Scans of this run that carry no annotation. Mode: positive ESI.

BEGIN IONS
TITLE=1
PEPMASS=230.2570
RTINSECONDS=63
58.0693 207
70.0688 234
71.0677 121
71.0904 191
74.0325 147
79.0591 81
84.0499 169
86.1111 87
91.0594 537
103.0587 434
105.0733 174
107.0490 155
111.0493 85
115.0583 202
120.0861 166
125.0775 999
126.0778 584
127.0891 174
128.0647 386
128.0744 102
129.0735 171
130.0716 285
131.0831 81
133.0618 81
142.0729 86
153.1084 163
157.0720 80
160.0716 135
181.1045 410
182.1080 290
185.0787 89
197.0938 138
202.0843 99
203.0935 168
212.2460 204
213.2509 88
END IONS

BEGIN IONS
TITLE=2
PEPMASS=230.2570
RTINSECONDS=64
70.0714 150
81.0494 180
84.0503 189
85.1089 155
91.0573 995
92.0584 150
103.0577 499
105.0728 193
106.0742 147
107.0592 159
115.0605 148
117.0643 299
118.0676 202
121.0710 277
125.0774 999
126.0795 391
128.0702 165
129.0724 185
134.0640 337
135.0939 138
137.0746 133
141.0724 195
143.0801 221
158.0833 170
167.0858 309
181.1017 793
181.1129 150
182.1106 155
186.0501 146
189.0761 340
203.0932 191
212.2469 337
213.2394 202
215.0928 144
217.0914 153
230.2535 801
END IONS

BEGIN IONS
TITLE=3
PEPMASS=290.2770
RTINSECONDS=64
74.0627 25
88.0798 999
89.0829 34
91.0579 14
105.0742 15
117.0743 11
118.0906 133
119.0931 13
122.0860 13
129.0758 10
242.2560 683
243.2589 118
272.2672 28
290.2758 12
END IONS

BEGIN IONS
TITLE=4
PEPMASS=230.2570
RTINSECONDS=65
70.0691 105
77.0421 169
84.0523 86
91.0580 563
93.0731 146
98.0652 70
102.0485 92
103.0585 147
105.0724 172
115.0598 237
116.0601 89
117.0724 167
120.0871 92
121.0642 263
125.0771 999
127.0567 173
128.0647 71
129.0718 125
130.0664 87
130.0749 226
132.0847 76
141.0761 115
148.0958 83
153.1095 79
158.0624 94
158.0904 98
181.1013 117
182.1055 126
189.0710 123
191.0815 164
203.0932 115
204.0840 87
213.2495 70
215.0941 229
216.1068 121
230.2595 226
END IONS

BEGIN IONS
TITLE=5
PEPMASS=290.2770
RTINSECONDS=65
74.0645 25
88.0798 999
89.0832 38
91.0586 19
105.0761 13
115.0582 13
118.0912 131
119.0934 24
122.0865 15
130.0726 13
242.2559 763
243.2612 120
244.2657 11
272.2667 23
290.2747 22
END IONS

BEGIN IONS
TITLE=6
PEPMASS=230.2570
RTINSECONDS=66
70.0677 274
71.0816 362
77.0414 330
84.0484 681
91.0604 984
93.0746 256
95.0531 202
99.0245 219
102.0502 199
103.0571 999
103.0691 236
105.0717 492
115.0585 335
116.0550 305
118.0702 212
120.0854 285
121.0703 822
125.0770 807
126.0794 258
127.0580 165
128.0592 405
130.0724 335
137.0750 426
142.0824 340
145.1045 335
156.0891 268
167.0824 209
181.1015 596
182.1090 196
202.0720 204
203.0814 172
204.0919 187
212.2491 256
215.0864 450
216.0963 214
230.2575 357
END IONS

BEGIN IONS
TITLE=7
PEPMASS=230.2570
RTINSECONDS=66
70.0688 97
71.0892 100
79.0575 221
81.0458 89
84.0451 130
91.0568 732
93.0761 391
103.0599 546
104.0587 165
105.0745 155
107.0551 95
116.0512 88
121.0699 330
125.0757 999
126.0803 256
128.0652 236
129.0742 158
130.0702 175
142.0844 190
145.0646 440
146.1221 148
152.0683 124
155.0733 96
157.0923 94
167.0743 105
181.0932 160
182.1097 139
189.0766 220
199.0587 129
202.0844 471
203.0896 134
212.2353 160
215.0936 168
216.0980 101
217.1060 132
230.2542 184
END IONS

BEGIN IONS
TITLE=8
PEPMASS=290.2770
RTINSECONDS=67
74.0642 41
82.0691 11
88.0799 999
89.0828 42
91.0581 52
93.0751 16
94.0708 16
105.0742 28
108.0864 10
115.0593 17
117.0756 26
118.0900 128
119.0941 23
121.0694 19
122.0859 12
128.0661 19
129.0728 31
130.0716 26
131.0905 11
134.1017 14
146.0695 11
159.1190 11
165.0760 10
171.0869 11
210.2302 12
242.2560 682
243.2592 118
272.2682 22
290.2780 23
END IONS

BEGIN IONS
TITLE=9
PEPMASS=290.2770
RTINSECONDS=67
74.0639 26
77.0424 37
79.0564 25
88.0797 999
89.0822 37
91.0589 160
93.0742 50
94.0699 26
103.0573 26
105.0726 77
107.0543 17
115.0580 32
117.0753 59
118.0908 123
119.0902 73
120.0836 21
121.0692 43
122.0855 30
128.0642 60
129.0734 18
130.0713 50
130.0840 23
131.0931 36
134.1025 30
142.0853 19
143.0889 32
144.0869 20
145.1067 34
146.0649 16
155.0924 15
157.1043 16
219.0807 21
242.2556 840
243.2597 178
272.2724 28
290.2790 25
END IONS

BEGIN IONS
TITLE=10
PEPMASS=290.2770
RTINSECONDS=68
77.0444 56
79.0588 58
81.0770 53
88.0796 999
91.0589 379
92.0612 36
93.0714 96
94.0704 66
103.0607 89
105.0750 208
108.0848 68
115.0572 94
117.0746 165
118.0894 140
119.0900 88
120.0849 47
121.0702 73
128.0673 107
129.0728 92
130.0782 129
131.0867 71
133.1076 68
136.1177 67
141.0773 37
142.0836 72
143.0902 61
144.0863 44
146.0742 40
155.0901 63
159.1226 39
167.0937 48
168.0929 76
169.0973 59
193.1055 39
242.2554 668
243.2570 165
END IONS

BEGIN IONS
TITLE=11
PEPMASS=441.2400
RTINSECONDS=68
79.0598 64
91.0602 122
94.0693 44
95.0945 46
108.0873 62
129.0773 50
130.0922 76
132.0864 71
133.0689 72
136.1164 131
141.0761 44
144.0873 48
149.0652 140
150.0108 49
154.0495 45
155.0901 106
158.0922 48
167.0887 51
170.0672 53
170.1604 76
173.1010 52
182.1061 48
182.1262 56
182.1627 57
192.1110 55
198.1555 118
229.1428 115
245.1200 303
259.1038 629
260.1077 44
297.1557 49
312.1248 76
405.1971 64
424.2190 119
425.2491 69
441.2412 999
END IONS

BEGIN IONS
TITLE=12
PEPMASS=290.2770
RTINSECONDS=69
74.0641 106
77.0434 147
79.0559 132
81.0748 68
84.0476 79
88.0794 999
91.0583 473
93.0740 147
94.0692 181
103.0583 90
105.0746 185
108.0838 87
115.0569 180
117.0730 246
118.0926 195
119.0901 222
120.0847 62
121.0681 322
128.0660 190
129.0744 168
130.0707 179
132.0897 144
134.1005 61
136.1158 113
141.0711 138
142.0820 68
143.0911 174
144.0905 90
153.0760 62
154.0769 123
159.1225 69
161.1000 71
162.0990 99
167.0917 67
242.2562 882
243.2618 179
END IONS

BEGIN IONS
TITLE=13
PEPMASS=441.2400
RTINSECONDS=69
91.0578 101
93.0748 48
94.0700 52
95.0503 103
100.1180 45
105.0747 127
108.0871 95
117.0750 105
119.0566 82
119.0898 83
129.0762 79
130.0939 76
136.1164 48
143.0884 81
149.0610 172
163.0491 57
164.1143 55
170.1604 102
178.0974 54
182.1203 135
198.1593 54
210.1616 62
213.1008 68
231.1083 53
233.1239 159
241.0914 114
245.1220 378
246.1213 70
259.1027 662
260.1022 95
303.1379 85
329.1898 53
330.1668 54
390.0796 48
423.2232 192
441.2371 999
END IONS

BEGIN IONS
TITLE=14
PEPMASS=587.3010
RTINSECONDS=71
91.0597 7
105.0729 6
129.0717 6
147.0489 25
169.0523 7
203.0600 130
213.0976 20
217.1247 23
218.1293 9
241.0925 40
243.1053 62
259.1009 21
281.1054 11
311.1133 7
313.1864 96
314.1907 15
363.2000 46
363.2457 7
364.1966 6
371.2075 9
373.2222 9
389.2195 29
391.2463 16
407.2315 611
408.2338 135
409.2486 172
410.2511 32
419.1801 7
421.1599 155
422.1609 21
425.2558 14
551.2747 19
552.2726 11
569.2828 30
570.2880 29
587.2987 999
END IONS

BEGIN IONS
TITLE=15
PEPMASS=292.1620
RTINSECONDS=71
67.0608 61
77.0423 204
79.0578 117
85.0427 107
91.0595 919
93.0719 262
94.0690 100
96.0858 74
103.0568 640
105.0717 307
109.0898 60
115.0572 102
117.0665 184
119.0812 75
119.0903 196
120.0855 655
121.0701 999
122.0736 87
128.0683 65
129.0774 147
130.0725 201
131.0896 103
132.0799 71
134.0959 67
136.0832 102
142.0789 73
143.0895 115
144.0833 57
145.0932 62
146.0798 80
152.0673 77
155.0863 76
161.1377 60
162.0970 77
165.0767 139
167.0873 88
END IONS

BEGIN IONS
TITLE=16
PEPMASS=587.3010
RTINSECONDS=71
91.0559 12
115.0567 7
121.0660 7
147.0486 20
169.0514 7
201.0445 7
203.0595 118
204.0625 11
213.0930 30
217.1257 44
241.0928 16
243.0954 10
243.1092 51
259.1027 22
281.1003 16
313.1866 108
314.1794 7
363.2027 16
371.2011 12
377.1633 8
389.2232 13
390.2253 8
391.2426 20
407.2320 495
408.2336 113
409.2489 178
410.2542 50
411.2542 8
421.1588 109
422.1615 22
425.2396 28
426.2500 7
551.2845 9
569.2897 63
570.2984 8
587.3004 999
END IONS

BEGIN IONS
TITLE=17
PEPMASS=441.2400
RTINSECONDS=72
91.0555 166
93.0726 139
94.0723 300
100.1156 95
119.0930 140
133.1079 100
145.0686 89
145.1084 111
147.9990 80
153.0720 84
155.0833 104
158.0770 126
166.0815 94
170.1517 208
171.0838 94
182.1231 150
183.1185 174
188.0338 96
188.0882 91
200.1264 76
202.1270 102
204.0087 84
204.1138 77
209.0148 156
209.1756 104
231.1421 141
233.1293 111
245.1079 80
245.1247 150
257.1255 85
259.1049 338
329.1855 93
387.1954 112
406.2146 95
423.2306 282
441.2376 999
END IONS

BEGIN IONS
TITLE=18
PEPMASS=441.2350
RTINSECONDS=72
78.0424 186
91.0584 407
93.0734 532
108.0826 162
128.0636 133
130.0773 225
131.0886 186
135.0881 214
136.0793 169
136.1182 540
145.0684 132
147.0065 123
155.0888 203
162.0991 177
163.0492 164
164.1200 180
165.0788 344
170.1654 130
179.0909 149
181.0861 251
182.1064 149
182.1575 653
183.0855 180
184.0771 132
195.1237 156
196.0759 229
221.1183 156
233.1267 128
245.1233 171
259.0780 140
259.1016 657
260.0655 154
274.1460 138
398.2040 482
423.2191 189
441.2315 999
END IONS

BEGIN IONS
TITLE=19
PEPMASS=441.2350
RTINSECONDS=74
93.0766 175
94.0666 335
95.0519 169
109.0690 175
119.0552 175
119.0881 245
128.0680 164
129.0732 169
130.0821 164
131.0791 173
133.1039 254
136.1162 158
141.0742 182
142.0902 164
147.0817 344
148.0885 162
164.1141 180
166.0910 164
183.0889 218
185.1059 178
189.1000 191
191.0762 160
199.1169 173
203.0952 211
210.0029 189
213.0536 162
233.1201 297
245.1189 280
259.1010 386
259.1279 169
276.1429 182
284.1296 160
378.2320 164
423.2143 230
424.2292 200
441.2348 999
END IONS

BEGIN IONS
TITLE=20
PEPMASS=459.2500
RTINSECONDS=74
83.0534 28
97.0682 34
119.0841 29
124.0780 33
126.1047 33
131.0951 30
132.0587 40
136.0813 37
139.0555 27
157.1060 24
163.0387 39
163.0835 29
169.1034 57
181.1312 28
193.0833 26
210.0956 35
219.1203 26
222.0800 28
223.1033 26
233.1405 27
247.1035 25
249.0789 37
249.1258 30
260.1024 25
265.1209 34
277.9644 25
293.1125 357
294.1055 38
294.1190 73
331.2036 60
346.2062 28
423.2239 30
441.2327 84
442.2247 25
442.2530 38
459.2504 999
END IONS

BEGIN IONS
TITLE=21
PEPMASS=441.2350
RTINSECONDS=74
70.0683 240
91.0602 643
93.0744 275
94.0682 364
107.0882 333
115.0597 391
119.0924 332
120.0858 240
130.0827 337
134.1000 333
136.0858 379
136.1194 592
143.0910 314
145.1064 415
147.0871 291
149.0628 399
155.0950 240
157.1026 283
182.1234 550
183.0804 410
199.1827 240
217.0896 283
231.1053 263
232.1403 275
233.1212 705
234.1248 252
235.1438 250
238.1012 275
245.1255 334
255.1447 376
259.1033 999
268.1038 283
298.1319 519
358.2539 252
379.2287 403
405.2115 291
END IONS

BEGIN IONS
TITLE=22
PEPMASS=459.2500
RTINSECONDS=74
106.0701 27
111.0499 28
118.0693 37
120.0761 39
122.0847 50
130.0683 33
132.0862 51
133.0995 30
135.0492 27
138.0948 28
143.0917 28
156.0851 45
157.0624 71
159.0924 29
159.1239 39
171.1276 46
192.1026 28
196.0863 35
206.1123 46
213.0298 34
230.1290 31
231.1028 30
237.9846 26
248.1577 35
257.1214 43
275.0919 29
293.1079 381
294.1170 84
301.1901 36
372.0312 26
387.1593 29
397.2903 31
415.2165 27
441.2407 244
442.2399 80
459.2476 999
END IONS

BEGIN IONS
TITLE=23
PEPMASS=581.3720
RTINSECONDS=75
70.0707 246
91.0578 641
105.0738 999
108.0873 226
110.0665 376
119.0899 402
121.1006 224
128.0719 272
129.0743 283
131.0902 306
133.1073 217
136.1183 243
143.0909 381
144.0908 216
145.1055 452
147.1198 356
155.0893 273
160.0835 290
162.0954 206
169.1057 477
171.1160 234
174.0968 350
181.1083 249
182.1223 371
193.1020 241
200.1179 319
209.1354 285
212.1135 455
218.1242 228
223.1599 274
240.1489 210
247.1580 204
268.1435 200
270.1573 204
286.1499 322
304.1642 257
END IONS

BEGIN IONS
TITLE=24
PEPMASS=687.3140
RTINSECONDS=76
169.0505 10
203.0559 11
217.1262 14
241.0923 16
243.0583 18
243.1056 28
301.0643 104
302.0620 21
303.0780 999
304.0811 74
389.2170 27
391.2369 28
392.2409 12
407.2306 400
408.2321 99
409.2452 137
410.2484 28
425.2409 13
521.1793 49
651.2917 18
669.3053 205
670.3082 66
687.3166 252
END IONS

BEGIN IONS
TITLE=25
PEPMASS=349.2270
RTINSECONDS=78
77.0427 150
79.0578 186
91.0579 615
105.0749 377
115.0584 440
117.0744 334
128.0671 734
129.0745 906
131.0900 242
141.0751 839
142.0824 370
143.0903 374
152.0667 220
153.0752 436
154.0817 297
155.0907 843
156.0968 199
157.1071 223
165.0758 543
166.0817 411
167.0909 999
168.0957 316
169.1069 498
178.0853 274
179.0911 366
180.0988 160
181.1072 670
182.1105 226
183.1237 255
191.0920 168
193.1062 275
195.1226 277
205.1073 205
207.1225 217
209.1396 257
221.1393 152
END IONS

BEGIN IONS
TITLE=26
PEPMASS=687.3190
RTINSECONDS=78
169.0524 12
203.0591 11
213.0964 11
217.1251 11
241.0873 20
243.0545 16
243.1058 40
285.0647 21
301.0608 117
302.0651 10
303.0761 999
304.0795 100
305.0777 11
363.2006 24
389.2169 44
391.2308 40
407.2282 487
408.2319 118
409.2429 172
410.2474 37
425.2377 19
521.1748 75
522.1774 14
651.2896 23
669.3015 270
670.3046 99
671.3076 18
687.3121 321
END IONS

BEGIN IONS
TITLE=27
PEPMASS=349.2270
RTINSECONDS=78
91.0580 549
93.0742 118
105.0744 290
115.0585 415
117.0745 355
127.0590 127
128.0671 650
129.0738 938
130.0804 132
131.0901 229
141.0751 833
142.0809 309
143.0909 282
152.0676 183
153.0753 568
154.0818 298
155.0911 889
156.0970 191
157.1062 144
165.0756 651
166.0829 374
167.0914 999
168.0974 246
169.1069 366
178.0829 269
179.0914 340
180.0984 145
181.1072 541
182.1130 151
183.1224 235
191.0923 171
193.1067 286
195.1238 271
205.1070 154
207.1229 190
209.1396 246
END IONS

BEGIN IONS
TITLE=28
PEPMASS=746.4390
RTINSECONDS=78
70.0686 410
84.0483 315
91.0588 251
93.0741 127
102.0581 338
105.0737 207
115.0910 999
117.0756 138
129.0716 240
131.0903 265
133.1049 102
136.0811 773
141.0753 118
143.0906 157
145.1057 155
155.0920 182
157.1070 128
167.0912 131
169.1077 113
171.1231 110
181.1074 205
183.1211 175
195.1258 136
198.1327 238
209.1394 100
219.1211 112
226.1257 746
227.1276 102
231.1068 191
235.1536 279
247.1142 219
249.1671 133
254.2507 110
268.2721 105
349.2274 117
389.1920 193
END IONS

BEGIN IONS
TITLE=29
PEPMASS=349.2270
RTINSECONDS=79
79.0590 170
91.0583 673
93.0739 149
105.0740 337
115.0583 405
117.0752 336
128.0664 679
129.0745 880
130.0798 194
131.0898 235
141.0751 999
142.0807 325
143.0900 431
152.0674 211
153.0756 510
154.0818 286
155.0907 938
156.0959 190
157.1058 176
165.0761 633
166.0831 385
167.0910 989
168.0973 300
169.1070 435
178.0832 318
179.0918 371
180.0981 168
181.1078 651
182.1140 226
183.1230 213
192.0980 168
193.1059 264
195.1232 192
205.1078 176
207.1215 259
209.1395 226
END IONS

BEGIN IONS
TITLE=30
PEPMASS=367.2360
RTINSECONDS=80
77.0429 222
79.0578 282
91.0583 999
93.0735 229
95.0902 130
103.0587 198
105.0740 816
115.0579 328
117.0745 484
119.0904 147
121.0688 216
128.0679 382
129.0741 642
130.0802 134
131.0903 451
133.0703 144
141.0755 436
142.0804 168
143.0909 357
145.1062 219
153.0746 342
154.0826 199
155.0917 466
156.0968 137
157.1071 199
165.0754 259
166.0824 221
167.0913 491
168.0976 144
169.1061 301
178.0860 125
179.0913 214
181.1071 345
183.1241 136
195.1228 149
207.1238 128
END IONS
